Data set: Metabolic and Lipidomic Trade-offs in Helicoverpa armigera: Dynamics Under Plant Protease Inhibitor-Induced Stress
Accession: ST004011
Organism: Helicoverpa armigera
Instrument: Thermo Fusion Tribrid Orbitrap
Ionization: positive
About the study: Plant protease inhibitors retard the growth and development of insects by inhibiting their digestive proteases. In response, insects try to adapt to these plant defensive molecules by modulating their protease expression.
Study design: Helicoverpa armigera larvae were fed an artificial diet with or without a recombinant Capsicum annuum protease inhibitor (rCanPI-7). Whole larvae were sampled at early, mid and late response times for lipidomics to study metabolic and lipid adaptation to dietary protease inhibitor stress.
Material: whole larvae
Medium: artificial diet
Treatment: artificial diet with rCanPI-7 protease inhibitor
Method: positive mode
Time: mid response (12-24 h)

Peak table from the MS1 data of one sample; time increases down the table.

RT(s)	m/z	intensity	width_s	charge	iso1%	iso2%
646	555.498	4.6e5	11	-	-	-
646	1176.323	2.6e5	11	2	133	-
648	789.102	9.6e5	7	1	48	-
648	776.123	9.3e5	17	-	-	-
648	700.571	8.2e5	12	1	50	-
648	723.539	7.3e5	14	1	71	-
648	801.547	5.8e5	11	-	-	-
648	960.748	5.3e5	14	-	-	-
648	827.611	5.2e5	16	-	-	-
648	589.482	4.5e5	17	-	-	-
648	553.483	4.5e5	24	-	-	-
648	504.477	3.3e5	11	-	-	-
648	762.527	3.1e5	9	-	-	-
648	562.517	2.7e5	14	-	-	-
650	581.514	1.1e6	14	1	38	-
650	608.524	1.1e6	11	1	35	-
650	603.534	9.4e5	17	-	-	-
650	603.496	8.5e5	11	-	-	-
650	573.448	7.6e5	9	-	-	-
650	612.592	7.1e5	14	-	-	-
650	559.472	6.5e5	10	-	-	-
650	692.578	4.5e5	12	-	-	-
650	874.581	3.8e5	12	-	-	-
650	698.513	3.3e5	11	-	-	-
652	721.586	1.2e6	11	-	-	-
652	369.351	6.5e5	11	-	-	-
652	598.541	5.8e5	14	1	52	-
652	691.539	4.5e5	14	-	-	-
652	693.577	4.1e5	16	-	-	-
652	549.487	2.6e5	14	-	-	-
653	792.572	7.0e5	12	-	-	-
653	584.525	3.2e5	12	-	-	-
653	961.752	3.1e5	16	-	-	-
655	593.513	6.8e5	10	-	-	-
655	962.764	4.9e5	10	1	82	-
655	611.544	2.4e5	9	-	-	-
655	944.753	2.3e5	9	-	-	-
657	580.492	4.9e5	10	-	-	-
657	604.369	4.3e5	9	-	-	-
657	587.343	3.5e5	9	-	-	-
